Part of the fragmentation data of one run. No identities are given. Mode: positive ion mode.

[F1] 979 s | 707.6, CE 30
| m/z | INTENSITY |
| :--- | :--- |
| 61.8 | 24 |
| 65.3 | 24 |
| 65.4 | 24 |
| 65.4 | 23 |
| 68.2 | 30 |
| 70.8 | 27 |
| 71.0 | 27 |
| 76.6 | 26 |
| 77.2 | 23 |
| 80.4 | 24 |
| 101.5 | 28 |
| 111.2 | 24 |
| 139.2 | 24 |
| 162.5 | 25 |
| 222.4 | 100 |
| 282.8 | 25 |
| 301.5 | 32 |
| 500.3 | 34 |

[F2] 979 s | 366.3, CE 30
| m/z | INTENSITY |
| :--- | :--- |
| 65.5 | 20 |
| 68.1 | 26 |
| 68.8 | 18 |
| 74.1 | 20 |
| 74.1 | 20 |
| 80.7 | 23 |
| 83.3 | 19 |
| 84.5 | 26 |
| 102.0 | 18 |
| 123.6 | 19 |
| 136.0 | 20 |
| 136.2 | 19 |
| 148.5 | 20 |
| 152.7 | 18 |
| 221.7 | 100 |
| 247.9 | 19 |
| 280.4 | 20 |
| 301.5 | 22 |

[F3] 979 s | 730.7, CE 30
| m/z | INTENSITY |
| :--- | :--- |
| 56.5 | 41 |
| 57.6 | 37 |
| 58.1 | 42 |
| 58.7 | 37 |
| 63.3 | 37 |
| 71.6 | 45 |
| 77.8 | 37 |
| 81.7 | 42 |
| 114.7 | 40 |
| 214.1 | 46 |
| 301.5 | 100 |
| 301.5 | 42 |
| 309.1 | 40 |
| 407.9 | 43 |
| 430.5 | 40 |
| 431.8 | 39 |
| 460.9 | 42 |
| 537.7 | 39 |

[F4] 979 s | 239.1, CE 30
| m/z | INTENSITY |
| :--- | :--- |
| 57.0 | 55 |
| 60.6 | 56 |
| 63.0 | 68 |
| 63.2 | 69 |
| 65.4 | 63 |
| 65.5 | 58 |
| 70.9 | 72 |
| 74.1 | 69 |
| 84.6 | 65 |
| 104.3 | 61 |
| 140.9 | 69 |
| 161.0 | 63 |
| 172.9 | 58 |
| 176.0 | 62 |
| 224.9 | 72 |
| 224.9 | 100 |
| 236.0 | 58 |

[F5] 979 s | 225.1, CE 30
| m/z | INTENSITY |
| :--- | :--- |
| 53.3 | 40 |
| 62.9 | 36 |
| 62.9 | 39 |
| 62.9 | 30 |
| 62.9 | 39 |
| 65.4 | 36 |
| 68.1 | 43 |
| 68.1 | 39 |
| 80.8 | 32 |
| 84.5 | 36 |
| 87.9 | 41 |
| 95.2 | 38 |
| 102.3 | 36 |
| 103.9 | 39 |
| 152.9 | 37 |
| 167.1 | 39 |
| 223.0 | 86 |
| 223.0 | 100 |

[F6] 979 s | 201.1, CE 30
| m/z | INTENSITY |
| :--- | :--- |
| 55.0 | 86 |
| 56.9 | 88 |
| 62.8 | 91 |
| 65.3 | 92 |
| 65.4 | 92 |
| 65.4 | 81 |
| 65.5 | 93 |
| 65.6 | 91 |
| 71.0 | 99 |
| 71.1 | 100 |
| 73.9 | 93 |
| 73.9 | 93 |
| 87.1 | 88 |
| 108.1 | 83 |
| 139.7 | 88 |
| 169.3 | 98 |
| 174.6 | 81 |
| 194.6 | 84 |

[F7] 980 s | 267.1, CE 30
| m/z | INTENSITY |
| :--- | :--- |
| 50.5 | 49 |
| 58.2 | 54 |
| 62.8 | 54 |
| 64.1 | 50 |
| 64.4 | 51 |
| 65.2 | 57 |
| 65.4 | 53 |
| 69.2 | 49 |
| 78.5 | 53 |
| 80.6 | 50 |
| 83.4 | 52 |
| 98.4 | 53 |
| 120.3 | 59 |
| 133.3 | 55 |
| 158.0 | 65 |
| 224.8 | 100 |
| 233.0 | 50 |
| 262.2 | 54 |

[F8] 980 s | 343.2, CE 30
| m/z | INTENSITY |
| :--- | :--- |
| 58.3 | 46 |
| 65.3 | 43 |
| 65.3 | 44 |
| 68.0 | 47 |
| 68.0 | 53 |
| 69.6 | 50 |
| 74.0 | 60 |
| 107.3 | 46 |
| 149.7 | 48 |
| 162.3 | 43 |
| 186.9 | 49 |
| 191.2 | 43 |
| 195.9 | 52 |
| 209.4 | 54 |
| 234.7 | 46 |
| 301.5 | 100 |
| 301.5 | 57 |
| 312.8 | 45 |

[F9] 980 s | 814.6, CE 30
| m/z | INTENSITY |
| :--- | :--- |
| 59.7 | 39 |
| 59.9 | 34 |
| 62.7 | 36 |
| 62.8 | 47 |
| 64.1 | 33 |
| 64.4 | 37 |
| 65.3 | 35 |
| 68.1 | 37 |
| 73.8 | 39 |
| 74.1 | 34 |
| 76.5 | 33 |
| 91.3 | 33 |
| 153.5 | 35 |
| 224.6 | 100 |
| 287.1 | 40 |
| 396.9 | 36 |
| 511.5 | 44 |
| 551.2 | 38 |

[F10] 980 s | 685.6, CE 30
| m/z | INTENSITY |
| :--- | :--- |
| 58.3 | 31 |
| 60.5 | 31 |
| 65.6 | 36 |
| 80.1 | 32 |
| 94.7 | 35 |
| 102.5 | 34 |
| 105.2 | 36 |
| 109.1 | 36 |
| 146.7 | 34 |
| 222.6 | 100 |
| 222.6 | 53 |
| 254.0 | 34 |
| 284.2 | 37 |
| 292.4 | 35 |
| 301.5 | 38 |
| 301.5 | 39 |
| 330.8 | 33 |
| 469.6 | 33 |

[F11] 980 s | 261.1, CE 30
| m/z | INTENSITY |
| :--- | :--- |
| 51.7 | 92 |
| 62.9 | 91 |
| 65.5 | 84 |
| 65.5 | 72 |
| 77.0 | 84 |
| 85.8 | 87 |
| 111.6 | 80 |
| 134.8 | 100 |
| 176.3 | 96 |
| 222.5 | 91 |
| 227.2 | 88 |
| 229.8 | 97 |

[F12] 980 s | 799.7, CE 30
| m/z | INTENSITY |
| :--- | :--- |
| 59.9 | 40 |
| 60.8 | 43 |
| 62.8 | 50 |
| 63.1 | 43 |
| 65.3 | 48 |
| 68.0 | 53 |
| 70.8 | 58 |
| 71.0 | 57 |
| 77.2 | 56 |
| 77.4 | 46 |
| 78.2 | 44 |
| 79.3 | 45 |
| 157.5 | 45 |
| 218.1 | 44 |
| 224.2 | 100 |
| 427.2 | 52 |
| 500.3 | 53 |

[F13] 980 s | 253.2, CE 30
| m/z | INTENSITY |
| :--- | :--- |
| 58.8 | 43 |
| 60.7 | 45 |
| 61.7 | 38 |
| 63.4 | 46 |
| 63.5 | 46 |
| 68.7 | 44 |
| 80.0 | 35 |
| 84.2 | 42 |
| 103.1 | 35 |
| 106.6 | 37 |
| 132.9 | 38 |
| 141.8 | 36 |
| 150.6 | 57 |
| 152.9 | 41 |
| 224.2 | 100 |
| 226.1 | 43 |

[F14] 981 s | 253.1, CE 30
| m/z | INTENSITY |
| :--- | :--- |
| 55.1 | 33 |
| 64.8 | 39 |
| 65.8 | 37 |
| 66.9 | 32 |
| 67.4 | 29 |
| 67.6 | 30 |
| 72.6 | 33 |
| 73.5 | 35 |
| 76.1 | 35 |
| 83.8 | 38 |
| 96.2 | 43 |
| 111.4 | 36 |
| 214.9 | 34 |
| 224.3 | 100 |
| 224.3 | 52 |

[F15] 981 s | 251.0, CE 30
| m/z | INTENSITY |
| :--- | :--- |
| 55.8 | 15 |
| 57.9 | 14 |
| 59.5 | 14 |
| 60.7 | 14 |
| 62.4 | 14 |
| 62.5 | 14 |
| 65.1 | 18 |
| 65.1 | 14 |
| 65.3 | 12 |
| 67.7 | 16 |
| 67.8 | 18 |
| 82.0 | 14 |
| 84.1 | 17 |
| 150.0 | 15 |
| 159.0 | 17 |
| 220.9 | 100 |
| 229.7 | 15 |

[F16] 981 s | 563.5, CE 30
| m/z | INTENSITY |
| :--- | :--- |
| 67.7 | 16 |
| 70.6 | 16 |
| 71.7 | 16 |
| 76.9 | 16 |
| 87.8 | 16 |
| 96.7 | 15 |
| 108.8 | 18 |
| 126.2 | 15 |
| 221.2 | 100 |
| 252.6 | 16 |
| 283.1 | 17 |
| 290.0 | 16 |
| 301.5 | 29 |
| 410.3 | 17 |
| 428.1 | 15 |
| 448.7 | 17 |
| 500.4 | 16 |
| 544.9 | 16 |

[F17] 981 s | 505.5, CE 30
| m/z | INTENSITY |
| :--- | :--- |
| 51.8 | 16 |
| 57.3 | 17 |
| 60.2 | 20 |
| 61.0 | 18 |
| 62.5 | 16 |
| 65.1 | 16 |
| 65.1 | 17 |
| 73.6 | 17 |
| 75.8 | 16 |
| 81.7 | 17 |
| 123.7 | 16 |
| 128.7 | 16 |
| 165.9 | 16 |
| 177.4 | 16 |
| 186.6 | 17 |
| 221.4 | 100 |
| 244.9 | 17 |
| 301.5 | 30 |

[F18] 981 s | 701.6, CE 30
| m/z | INTENSITY |
| :--- | :--- |
| 54.2 | 82 |
| 61.1 | 81 |
| 68.0 | 78 |
| 68.1 | 74 |
| 88.3 | 76 |
| 107.0 | 76 |
| 115.1 | 78 |
| 133.4 | 85 |
| 194.6 | 74 |
| 225.4 | 100 |
| 227.5 | 88 |
| 261.1 | 82 |
| 295.8 | 83 |
| 323.2 | 73 |
| 343.5 | 79 |
| 389.9 | 77 |
| 399.8 | 79 |
| 446.0 | 85 |

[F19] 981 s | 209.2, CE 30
| m/z | INTENSITY |
| :--- | :--- |
| 56.4 | 69 |
| 58.1 | 66 |
| 59.4 | 76 |
| 59.4 | 83 |
| 61.4 | 68 |
| 64.4 | 78 |
| 65.4 | 66 |
| 67.4 | 77 |
| 68.1 | 80 |
| 71.1 | 95 |
| 77.4 | 84 |
| 78.9 | 75 |
| 92.9 | 100 |
| 96.2 | 85 |
| 113.4 | 86 |
| 175.2 | 87 |
| 176.3 | 82 |
| 176.7 | 89 |

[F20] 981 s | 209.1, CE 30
| m/z | INTENSITY |
| :--- | :--- |
| 53.8 | 80 |
| 62.8 | 89 |
| 62.8 | 97 |
| 66.5 | 90 |
| 68.0 | 100 |
| 68.0 | 89 |
| 70.9 | 86 |
| 97.0 | 94 |
| 121.1 | 99 |
| 126.0 | 95 |
| 128.1 | 85 |

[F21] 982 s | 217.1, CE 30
| m/z | INTENSITY |
| :--- | :--- |
| 51.6 | 95 |
| 58.2 | 93 |
| 65.4 | 81 |
| 65.5 | 100 |
| 68.2 | 96 |
| 69.9 | 83 |
| 73.9 | 80 |
| 79.3 | 79 |
| 86.0 | 86 |
| 90.5 | 84 |
| 98.7 | 84 |
| 113.7 | 87 |
| 115.6 | 84 |
| 138.5 | 87 |
| 150.0 | 86 |
| 164.2 | 80 |
| 194.3 | 80 |
| 196.1 | 87 |

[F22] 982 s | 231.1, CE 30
| m/z | INTENSITY |
| :--- | :--- |
| 50.8 | 19 |
| 54.3 | 18 |
| 54.7 | 20 |
| 55.7 | 18 |
| 62.9 | 20 |
| 65.4 | 17 |
| 65.6 | 21 |
| 68.2 | 19 |
| 71.0 | 21 |
| 77.3 | 22 |
| 80.9 | 17 |
| 85.1 | 19 |
| 97.5 | 20 |
| 106.5 | 22 |
| 129.4 | 17 |
| 218.1 | 25 |
| 220.9 | 100 |
| 220.9 | 48 |

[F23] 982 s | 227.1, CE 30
| m/z | INTENSITY |
| :--- | :--- |
| 57.4 | 45 |
| 65.3 | 38 |
| 66.9 | 38 |
| 68.0 | 47 |
| 75.8 | 48 |
| 77.1 | 51 |
| 82.8 | 44 |
| 84.4 | 43 |
| 100.7 | 40 |
| 103.5 | 44 |
| 113.7 | 50 |
| 140.4 | 54 |
| 190.9 | 47 |
| 224.7 | 83 |
| 224.7 | 100 |

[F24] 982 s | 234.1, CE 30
| m/z | INTENSITY |
| :--- | :--- |
| 50.9 | 45 |
| 56.5 | 44 |
| 58.9 | 47 |
| 61.0 | 46 |
| 63.3 | 49 |
| 65.8 | 49 |
| 66.0 | 44 |
| 71.4 | 45 |
| 78.0 | 47 |
| 80.5 | 42 |
| 81.7 | 46 |
| 92.8 | 42 |
| 99.7 | 53 |
| 129.7 | 48 |
| 153.1 | 44 |
| 158.2 | 44 |
| 224.7 | 100 |
| 224.7 | 43 |

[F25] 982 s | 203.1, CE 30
| m/z | INTENSITY |
| :--- | :--- |
| 58.3 | 74 |
| 59.2 | 74 |
| 65.5 | 66 |
| 65.5 | 80 |
| 65.5 | 71 |
| 66.0 | 78 |
| 68.3 | 73 |
| 71.1 | 80 |
| 81.2 | 79 |
| 95.4 | 81 |
| 102.1 | 100 |
| 140.1 | 89 |
| 153.2 | 77 |
| 172.0 | 73 |
| 186.0 | 77 |

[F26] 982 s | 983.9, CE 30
| m/z | INTENSITY |
| :--- | :--- |
| 70.9 | 61 |
| 73.9 | 49 |
| 77.2 | 57 |
| 77.2 | 46 |
| 92.2 | 53 |
| 102.1 | 49 |
| 117.9 | 57 |
| 119.4 | 52 |
| 128.6 | 50 |
| 129.7 | 51 |
| 133.3 | 51 |
| 136.2 | 50 |
| 225.2 | 100 |
| 225.2 | 96 |
| 259.3 | 56 |
| 330.9 | 54 |
| 333.9 | 52 |
| 787.4 | 59 |

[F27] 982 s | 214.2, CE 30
| m/z | INTENSITY |
| :--- | :--- |
| 52.4 | 75 |
| 62.8 | 70 |
| 62.8 | 71 |
| 63.6 | 67 |
| 65.3 | 76 |
| 68.0 | 82 |
| 68.1 | 71 |
| 73.8 | 93 |
| 77.2 | 72 |
| 80.5 | 100 |
| 80.5 | 70 |
| 84.4 | 74 |
| 102.1 | 87 |
| 115.3 | 76 |
| 149.7 | 77 |
| 187.4 | 79 |
| 195.9 | 77 |
| 200.7 | 81 |

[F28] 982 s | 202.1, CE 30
| m/z | INTENSITY |
| :--- | :--- |
| 50.0 | 78 |
| 50.3 | 69 |
| 52.5 | 88 |
| 54.5 | 88 |
| 59.7 | 96 |
| 60.3 | 73 |
| 66.0 | 75 |
| 67.7 | 79 |
| 85.5 | 86 |
| 88.8 | 89 |
| 99.1 | 87 |
| 116.7 | 78 |
| 126.1 | 100 |
| 172.0 | 83 |

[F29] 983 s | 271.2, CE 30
| m/z | INTENSITY |
| :--- | :--- |
| 50.9 | 61 |
| 62.8 | 57 |
| 62.8 | 56 |
| 65.3 | 50 |
| 65.4 | 49 |
| 65.4 | 64 |
| 84.4 | 50 |
| 88.1 | 59 |
| 95.6 | 70 |
| 102.1 | 86 |
| 203.2 | 52 |
| 204.3 | 57 |
| 219.7 | 53 |
| 223.3 | 55 |
| 225.1 | 100 |
| 225.2 | 57 |
| 228.6 | 57 |
| 233.4 | 52 |

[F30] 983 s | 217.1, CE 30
| m/z | INTENSITY |
| :--- | :--- |
| 56.8 | 79 |
| 61.3 | 89 |
| 64.7 | 75 |
| 65.4 | 81 |
| 68.1 | 93 |
| 84.5 | 93 |
| 112.5 | 83 |
| 120.9 | 86 |
| 131.1 | 87 |
| 148.8 | 100 |
| 169.1 | 79 |

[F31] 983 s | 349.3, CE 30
| m/z | INTENSITY |
| :--- | :--- |
| 55.7 | 65 |
| 62.8 | 67 |
| 62.8 | 96 |
| 70.9 | 65 |
| 86.5 | 70 |
| 92.9 | 72 |
| 126.3 | 67 |
| 186.1 | 72 |
| 210.4 | 63 |
| 225.6 | 97 |
| 225.6 | 100 |
| 243.9 | 76 |
| 336.9 | 87 |

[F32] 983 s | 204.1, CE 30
| m/z | INTENSITY |
| :--- | :--- |
| 54.4 | 90 |
| 55.9 | 81 |
| 56.1 | 86 |
| 65.9 | 94 |
| 68.6 | 90 |
| 68.7 | 100 |
| 71.4 | 88 |
| 74.5 | 87 |
| 83.4 | 90 |
| 85.3 | 89 |
| 103.5 | 88 |
| 111.3 | 100 |
| 114.3 | 82 |
| 121.1 | 82 |
| 123.1 | 88 |
| 127.3 | 91 |
| 185.8 | 82 |
| 190.9 | 84 |

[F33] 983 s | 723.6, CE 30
| m/z | INTENSITY |
| :--- | :--- |
| 50.5 | 27 |
| 63.0 | 36 |
| 63.0 | 34 |
| 64.3 | 27 |
| 65.6 | 28 |
| 68.2 | 28 |
| 68.3 | 27 |
| 71.1 | 29 |
| 71.2 | 28 |
| 79.5 | 28 |
| 80.9 | 31 |
| 167.7 | 27 |
| 301.5 | 100 |
| 330.5 | 28 |
| 331.8 | 28 |
| 346.4 | 28 |
| 376.1 | 32 |
| 588.6 | 27 |

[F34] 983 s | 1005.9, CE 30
| m/z | INTENSITY |
| :--- | :--- |
| 70.9 | 20 |
| 74.0 | 21 |
| 105.6 | 20 |
| 132.2 | 19 |
| 141.0 | 19 |
| 150.9 | 19 |
| 188.8 | 21 |
| 214.8 | 19 |
| 221.9 | 100 |
| 223.7 | 22 |
| 301.5 | 28 |
| 330.6 | 20 |
| 347.2 | 19 |
| 399.5 | 21 |
| 591.4 | 22 |
| 591.6 | 23 |
| 621.4 | 20 |
| 633.6 | 19 |

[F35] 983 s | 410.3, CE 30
| m/z | INTENSITY |
| :--- | :--- |
| 52.9 | 36 |
| 62.9 | 34 |
| 65.4 | 38 |
| 72.2 | 33 |
| 77.4 | 34 |
| 86.1 | 38 |
| 102.3 | 34 |
| 108.5 | 33 |
| 134.2 | 34 |
| 150.1 | 45 |
| 157.4 | 34 |
| 160.1 | 34 |
| 175.8 | 34 |
| 176.8 | 35 |
| 206.4 | 35 |
| 271.9 | 37 |
| 301.5 | 100 |
| 362.7 | 39 |

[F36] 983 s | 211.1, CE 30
| m/z | INTENSITY |
| :--- | :--- |
| 54.1 | 81 |
| 65.9 | 89 |
| 66.0 | 92 |
| 66.0 | 88 |
| 68.6 | 87 |
| 68.6 | 93 |
| 71.5 | 98 |
| 81.8 | 94 |
| 91.1 | 86 |
| 93.4 | 84 |
| 106.1 | 100 |
| 115.3 | 79 |
| 121.1 | 80 |
| 125.0 | 83 |
| 135.1 | 89 |

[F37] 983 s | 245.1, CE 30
| m/z | INTENSITY |
| :--- | :--- |
| 58.4 | 33 |
| 62.8 | 42 |
| 65.5 | 32 |
| 73.8 | 36 |
| 79.2 | 30 |
| 80.8 | 47 |
| 82.0 | 30 |
| 83.0 | 29 |
| 88.0 | 30 |
| 110.5 | 31 |
| 132.6 | 33 |
| 159.2 | 30 |
| 173.4 | 34 |
| 193.2 | 32 |
| 225.3 | 100 |

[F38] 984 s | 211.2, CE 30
| m/z | INTENSITY |
| :--- | :--- |
| 50.3 | 87 |
| 51.8 | 95 |
| 56.5 | 100 |
| 62.8 | 83 |
| 65.4 | 93 |
| 68.0 | 99 |
| 75.0 | 81 |
| 77.3 | 96 |
| 80.7 | 75 |
| 92.8 | 87 |
| 103.5 | 78 |
| 134.1 | 76 |
| 142.8 | 78 |
| 194.4 | 94 |

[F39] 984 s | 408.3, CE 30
| m/z | INTENSITY |
| :--- | :--- |
| 55.8 | 30 |
| 60.4 | 36 |
| 60.4 | 38 |
| 62.8 | 30 |
| 62.8 | 34 |
| 64.2 | 29 |
| 64.3 | 29 |
| 65.3 | 37 |
| 77.1 | 34 |
| 77.2 | 34 |
| 80.6 | 36 |
| 82.1 | 32 |
| 159.4 | 29 |
| 174.6 | 37 |
| 217.3 | 35 |
| 226.7 | 32 |
| 301.5 | 100 |

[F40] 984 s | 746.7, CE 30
| m/z | INTENSITY |
| :--- | :--- |
| 53.4 | 49 |
| 58.6 | 53 |
| 60.6 | 44 |
| 63.3 | 50 |
| 63.4 | 51 |
| 65.4 | 47 |
| 65.8 | 60 |
| 65.9 | 53 |
| 85.0 | 51 |
| 92.4 | 64 |
| 93.0 | 47 |
| 103.1 | 44 |
| 178.6 | 48 |
| 205.5 | 45 |
| 301.5 | 66 |
| 301.5 | 100 |
| 501.5 | 47 |
| 656.7 | 46 |

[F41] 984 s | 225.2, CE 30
| m/z | INTENSITY |
| :--- | :--- |
| 50.7 | 32 |
| 50.7 | 35 |
| 55.8 | 32 |
| 62.9 | 44 |
| 62.9 | 34 |
| 65.5 | 38 |
| 67.6 | 37 |
| 68.2 | 39 |
| 68.2 | 33 |
| 69.4 | 40 |
| 102.1 | 35 |
| 157.4 | 37 |
| 175.2 | 32 |
| 177.9 | 35 |
| 194.4 | 33 |
| 210.5 | 34 |
| 222.1 | 71 |
| 222.1 | 100 |

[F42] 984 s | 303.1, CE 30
| m/z | INTENSITY |
| :--- | :--- |
| 52.2 | 38 |
| 59.2 | 39 |
| 65.3 | 52 |
| 65.4 | 41 |
| 68.2 | 50 |
| 69.7 | 46 |
| 84.4 | 46 |
| 92.7 | 41 |
| 128.5 | 39 |
| 222.8 | 100 |
| 222.8 | 87 |
| 263.3 | 45 |
| 266.5 | 53 |
| 299.5 | 44 |
| 301.5 | 56 |

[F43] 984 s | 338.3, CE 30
| m/z | INTENSITY |
| :--- | :--- |
| 54.2 | 26 |
| 63.4 | 31 |
| 63.4 | 36 |
| 63.4 | 27 |
| 71.6 | 38 |
| 74.6 | 29 |
| 74.6 | 23 |
| 78.0 | 27 |
| 81.6 | 29 |
| 85.2 | 32 |
| 86.7 | 28 |
| 100.2 | 28 |
| 143.2 | 30 |
| 146.7 | 30 |
| 222.7 | 100 |
| 222.7 | 43 |
| 293.3 | 36 |

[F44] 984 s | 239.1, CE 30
| m/z | INTENSITY |
| :--- | :--- |
| 63.0 | 80 |
| 65.4 | 87 |
| 66.1 | 73 |
| 68.1 | 83 |
| 72.5 | 85 |
| 73.5 | 74 |
| 74.1 | 74 |
| 74.1 | 73 |
| 77.3 | 89 |
| 77.4 | 80 |
| 81.7 | 81 |
| 84.8 | 83 |
| 92.7 | 78 |
| 100.0 | 76 |
| 133.7 | 100 |
| 135.2 | 89 |
| 230.9 | 72 |
| 239.1 | 90 |

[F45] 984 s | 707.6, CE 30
| m/z | INTENSITY |
| :--- | :--- |
| 50.0 | 21 |
| 58.2 | 21 |
| 61.6 | 22 |
| 68.2 | 24 |
| 74.2 | 21 |
| 91.1 | 22 |
| 93.7 | 20 |
| 97.4 | 23 |
| 146.0 | 22 |
| 167.2 | 20 |
| 168.2 | 21 |
| 221.7 | 100 |
| 234.3 | 24 |
| 301.5 | 41 |
| 340.3 | 20 |
| 440.0 | 22 |
| 470.5 | 24 |
| 545.9 | 23 |

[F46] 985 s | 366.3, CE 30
| m/z | INTENSITY |
| :--- | :--- |
| 62.9 | 28 |
| 65.5 | 23 |
| 68.0 | 22 |
| 69.3 | 26 |
| 77.3 | 23 |
| 87.1 | 23 |
| 96.4 | 23 |
| 130.6 | 23 |
| 132.8 | 24 |
| 137.4 | 22 |
| 188.2 | 24 |
| 221.6 | 42 |
| 221.6 | 100 |
| 241.1 | 23 |
| 254.7 | 25 |
| 259.2 | 24 |
| 301.5 | 48 |
| 334.3 | 26 |

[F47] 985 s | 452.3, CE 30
| m/z | INTENSITY |
| :--- | :--- |
| 51.6 | 18 |
| 53.1 | 15 |
| 54.7 | 18 |
| 54.9 | 24 |
| 57.6 | 19 |
| 67.4 | 20 |
| 68.6 | 20 |
| 68.8 | 19 |
| 157.5 | 17 |
| 176.5 | 19 |
| 198.8 | 19 |
| 221.5 | 21 |
| 221.6 | 100 |
| 221.6 | 44 |
| 277.2 | 18 |
| 301.5 | 34 |
| 304.9 | 20 |

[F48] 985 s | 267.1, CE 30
| m/z | INTENSITY |
| :--- | :--- |
| 53.5 | 41 |
| 60.7 | 37 |
| 62.9 | 40 |
| 63.3 | 36 |
| 68.1 | 40 |
| 68.1 | 48 |
| 68.1 | 51 |
| 68.1 | 39 |
| 71.0 | 39 |
| 74.1 | 37 |
| 77.3 | 40 |
| 81.3 | 47 |
| 102.2 | 47 |
| 103.0 | 41 |
| 115.3 | 44 |
| 144.6 | 37 |
| 224.9 | 100 |
| 251.1 | 48 |

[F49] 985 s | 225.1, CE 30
| m/z | INTENSITY |
| :--- | :--- |
| 62.2 | 24 |
| 62.6 | 31 |
| 62.9 | 23 |
| 62.9 | 23 |
| 65.4 | 32 |
| 68.1 | 23 |
| 71.0 | 23 |
| 71.1 | 26 |
| 74.6 | 23 |
| 86.7 | 22 |
| 124.0 | 24 |
| 129.7 | 26 |
| 135.7 | 22 |
| 141.7 | 24 |
| 142.1 | 24 |
| 170.1 | 26 |
| 203.9 | 30 |
| 223.0 | 100 |

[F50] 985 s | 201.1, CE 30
| m/z | INTENSITY |
| :--- | :--- |
| 51.2 | 65 |
| 56.7 | 57 |
| 62.9 | 68 |
| 65.4 | 72 |
| 65.5 | 53 |
| 68.0 | 78 |
| 68.1 | 100 |
| 71.0 | 91 |
| 102.0 | 58 |
| 107.1 | 58 |
| 111.5 | 59 |
| 115.6 | 68 |
| 125.5 | 59 |
| 126.6 | 61 |
| 138.1 | 58 |
| 165.9 | 62 |
| 173.9 | 59 |
| 194.5 | 60 |

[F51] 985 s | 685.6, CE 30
| m/z | INTENSITY |
| :--- | :--- |
| 55.5 | 32 |
| 57.8 | 32 |
| 62.4 | 34 |
| 62.4 | 31 |
| 63.0 | 32 |
| 67.5 | 31 |
| 73.5 | 32 |
| 87.7 | 35 |
| 91.1 | 35 |
| 110.3 | 33 |
| 113.5 | 32 |
| 148.0 | 36 |
| 187.1 | 33 |
| 224.8 | 100 |
| 250.0 | 32 |
| 301.5 | 35 |
| 303.5 | 31 |
| 651.3 | 36 |

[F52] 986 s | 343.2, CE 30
| m/z | INTENSITY |
| :--- | :--- |
| 55.0 | 31 |
| 60.4 | 30 |
| 67.6 | 30 |
| 67.6 | 36 |
| 70.4 | 37 |
| 70.4 | 36 |
| 73.5 | 38 |
| 76.6 | 32 |
| 80.3 | 34 |
| 81.7 | 30 |
| 86.5 | 31 |
| 136.6 | 39 |
| 224.6 | 100 |
| 236.0 | 31 |
| 268.1 | 39 |

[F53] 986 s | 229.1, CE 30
| m/z | INTENSITY |
| :--- | :--- |
| 54.4 | 46 |
| 60.7 | 44 |
| 61.2 | 51 |
| 63.0 | 48 |
| 65.1 | 44 |
| 65.6 | 52 |
| 97.6 | 43 |
| 107.9 | 50 |
| 126.7 | 51 |
| 135.7 | 57 |
| 217.9 | 52 |
| 224.8 | 100 |

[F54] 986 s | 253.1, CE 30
| m/z | INTENSITY |
| :--- | :--- |
| 54.4 | 25 |
| 59.2 | 22 |
| 62.7 | 26 |
| 63.7 | 27 |
| 65.3 | 27 |
| 65.3 | 22 |
| 70.9 | 31 |
| 73.9 | 24 |
| 74.0 | 24 |
| 78.2 | 24 |
| 84.2 | 21 |
| 120.8 | 24 |
| 148.8 | 28 |
| 151.8 | 27 |
| 185.5 | 26 |
| 189.5 | 23 |
| 211.1 | 25 |
| 222.6 | 100 |

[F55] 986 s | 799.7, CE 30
| m/z | INTENSITY |
| :--- | :--- |
| 65.4 | 52 |
| 65.4 | 53 |
| 70.9 | 70 |
| 70.9 | 54 |
| 71.0 | 57 |
| 77.2 | 70 |
| 129.7 | 51 |
| 184.8 | 57 |
| 224.0 | 100 |
| 224.1 | 67 |
| 274.2 | 51 |
| 301.5 | 65 |
| 328.7 | 51 |
| 345.0 | 58 |
| 374.5 | 55 |
| 376.0 | 56 |
| 401.1 | 66 |
| 722.2 | 53 |

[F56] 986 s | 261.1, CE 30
| m/z | INTENSITY |
| :--- | :--- |
| 59.2 | 52 |
| 62.7 | 59 |
| 68.1 | 60 |
| 68.1 | 59 |
| 70.9 | 65 |
| 71.1 | 60 |
| 71.9 | 56 |
| 83.8 | 53 |
| 88.4 | 55 |
| 101.8 | 56 |
| 102.1 | 63 |
| 105.2 | 54 |
| 108.7 | 52 |
| 138.7 | 61 |
| 154.2 | 53 |
| 199.7 | 52 |
| 224.2 | 81 |
| 224.2 | 100 |

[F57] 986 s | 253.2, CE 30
| m/z | INTENSITY |
| :--- | :--- |
| 56.6 | 55 |
| 66.0 | 48 |
| 66.1 | 52 |
| 68.7 | 51 |
| 68.7 | 60 |
| 68.8 | 60 |
| 113.3 | 58 |
| 125.9 | 48 |
| 130.5 | 47 |
| 136.3 | 56 |
| 204.0 | 63 |
| 224.2 | 100 |
| 224.8 | 67 |

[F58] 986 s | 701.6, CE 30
| m/z | INTENSITY |
| :--- | :--- |
| 59.1 | 15 |
| 68.4 | 14 |
| 71.2 | 15 |
| 78.2 | 15 |
| 93.0 | 14 |
| 93.1 | 14 |
| 108.9 | 15 |
| 146.6 | 16 |
| 152.3 | 15 |
| 168.7 | 15 |
| 220.9 | 100 |
| 237.4 | 17 |
| 263.0 | 18 |
| 275.3 | 15 |
| 301.5 | 32 |
| 323.6 | 16 |
| 421.1 | 15 |
| 645.0 | 16 |

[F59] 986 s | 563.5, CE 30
| m/z | INTENSITY |
| :--- | :--- |
| 65.4 | 46 |
| 65.4 | 51 |
| 68.1 | 40 |
| 77.3 | 44 |
| 81.6 | 40 |
| 91.2 | 51 |
| 92.2 | 41 |
| 97.8 | 43 |
| 130.8 | 40 |
| 139.3 | 46 |
| 210.3 | 39 |
| 224.3 | 100 |
| 255.1 | 39 |
| 293.1 | 39 |
| 301.5 | 51 |
| 333.8 | 39 |
| 376.8 | 41 |
| 459.9 | 44 |

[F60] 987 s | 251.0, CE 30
| m/z | INTENSITY |
| :--- | :--- |
| 52.2 | 47 |
| 65.4 | 48 |
| 65.4 | 53 |
| 68.0 | 49 |
| 70.9 | 48 |
| 74.0 | 49 |
| 74.0 | 51 |
| 75.6 | 50 |
| 95.6 | 48 |
| 103.6 | 56 |
| 108.7 | 50 |
| 120.1 | 46 |
| 164.0 | 50 |
| 181.1 | 56 |
| 205.4 | 50 |
| 223.6 | 51 |
| 224.9 | 100 |
| 224.9 | 72 |

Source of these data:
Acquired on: Thermo Q Exactive HF-X Orbitrap
Preparation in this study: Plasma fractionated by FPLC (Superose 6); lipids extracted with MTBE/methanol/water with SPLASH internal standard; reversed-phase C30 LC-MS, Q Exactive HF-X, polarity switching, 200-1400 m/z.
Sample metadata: run type: pooled QC; method: reversed phase C30, polarity switching; chromatography: Reversed phase; Thermo Accucore C30 (150 x 2.1 mm, 2.6 µm); material: Blood (plasma); sec fraction: QC Pool
Dataset: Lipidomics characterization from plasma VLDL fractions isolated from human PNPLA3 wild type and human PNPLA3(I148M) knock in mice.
